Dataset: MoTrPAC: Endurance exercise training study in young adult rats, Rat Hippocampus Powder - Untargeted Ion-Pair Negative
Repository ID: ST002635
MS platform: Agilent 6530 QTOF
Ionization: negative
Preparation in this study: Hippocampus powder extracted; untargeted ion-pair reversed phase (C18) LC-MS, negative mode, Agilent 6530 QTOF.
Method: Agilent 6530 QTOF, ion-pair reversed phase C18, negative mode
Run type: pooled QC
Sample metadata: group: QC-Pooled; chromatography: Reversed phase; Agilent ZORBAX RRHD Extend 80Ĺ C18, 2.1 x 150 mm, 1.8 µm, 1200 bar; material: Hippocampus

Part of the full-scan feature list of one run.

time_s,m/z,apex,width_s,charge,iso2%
572,787.113,1.7e4,6,1,10
572,590.083,1.6e4,6,1,-
572,765.130,1.5e4,6,1,8
572,393.053,1.1e4,6,1,-
572,785.104,1.0e4,6,1,-
572,809.094,8.5e3,7,1,8
572,1006.124,8.3e3,5,1,15
572,781.098,7.0e3,7,-,-
572,584.069,6.5e3,8,1,-
572,984.142,5.2e3,5,1,-
572,807.088,5.1e3,6,1,-
573,174.041,2.2e4,11,1,-
577,755.095,7.1e3,6,1,12
578,1139.116,1.3e4,5,1,14
578,1117.134,1.2e4,5,1,14
578,580.046,1.1e4,7,1,8
578,643.043,6.5e3,7,1,13
578,1161.099,6.2e3,5,1,16
579,558.065,1.3e5,7,1,5
579,665.068,1.2e4,8,1,15
579,788.069,6.1e3,6,1,19
580,1001.088,1.3e4,6,1,13
580,1023.070,7.2e3,6,1,15
582,442.017,1.1e4,8,1,-
582,885.042,5.5e3,6,1,11
584,694.128,6.7e3,12,1,-
587,620.021,5.8e3,7,-,-
588,742.069,4.0e4,7,1,9
588,840.035,2.3e4,6,1,11
588,959.985,6.7e3,5,1,-
588,862.017,6.4e3,5,1,-
588,938.003,4.9e3,5,1,22
589,784.066,1.6e4,5,1,10
589,882.035,6.8e3,4,1,-
590,762.086,1.5e4,5,1,-
590,194.928,7.0e3,9,-,-
591,664.118,3.3e5,7,1,6
591,686.099,1.4e4,5,1,7
591,1026.095,1.2e4,5,1,12
591,1124.063,8.2e3,5,1,20
591,96.961,8.1e3,9,-,-
591,1082.064,7.4e3,5,1,16
592,1004.114,3.2e4,6,1,13
592,798.935,5.2e3,5,-,-
593,1091.147,2.1e4,7,1,16
593,1018.981,5.2e3,6,1,-
594,678.986,5.5e4,6,1,7
594,338.989,4.8e4,7,1,-
594,1106.014,2.2e4,7,1,12
594,1040.963,1.7e4,6,1,-
594,700.967,1.5e4,8,1,7
594,523.990,5.5e3,7,1,-
595,766.019,2.0e5,6,1,6
595,1193.048,2.8e4,6,1,12
595,1127.996,2.7e4,7,1,15
595,572.081,2.7e4,8,1,6
595,788.001,2.4e4,8,1,9
595,1149.978,7.5e3,7,1,13
595,772.039,6.4e3,6,-,-
596,426.023,1.0e5,8,1,3
596,853.052,8.5e4,7,1,8
596,510.999,6.5e3,9,1,-
596,708.995,5.6e3,5,-,-
596,448.004,5.6e3,10,1,-
597,796.029,8.9e3,7,1,9
598,875.034,1.5e4,10,1,8
598,660.974,7.8e3,5,-,-
598,780.034,6.0e3,8,1,-
599,748.008,1.2e4,7,1,9
600,640.031,6.3e3,7,1,-
601,191.020,8.6e3,6,-,-
608,1062.554,6.1e3,13,1,21
612,678.986,6.0e3,6,1,-
614,740.188,5.4e3,8,1,24
615,1106.580,7.9e3,12,1,-
617,422.087,5.8e3,7,1,-
619,1150.607,1.0e4,7,1,24
619,146.966,8.8e3,16,-,-
620,1194.633,5.8e3,11,1,23
620,1147.632,4.9e3,8,1,23
623,695.102,5.2e3,7,1,-
624,629.156,2.5e5,5,1,7
624,651.138,5.6e4,7,1,10
624,285.073,3.4e4,6,1,3
624,673.120,1.3e4,7,1,12
624,325.066,1.3e4,6,1,-
624,645.124,9.1e3,5,1,13
624,615.140,8.8e3,5,1,-
624,1021.175,5.9e3,7,1,24
625,607.174,2.1e5,5,1,6
625,303.084,2.0e5,6,1,2
625,955.228,8.0e4,5,1,13
625,977.210,4.6e4,5,1,15
625,999.192,1.6e4,6,1,19
625,971.197,7.1e3,6,1,20
625,993.179,5.0e3,7,1,27
629,788.139,1.4e4,5,1,-
629,687.107,8.0e3,8,1,-
629,766.158,6.1e3,5,1,-
630,810.122,5.5e3,6,1,-
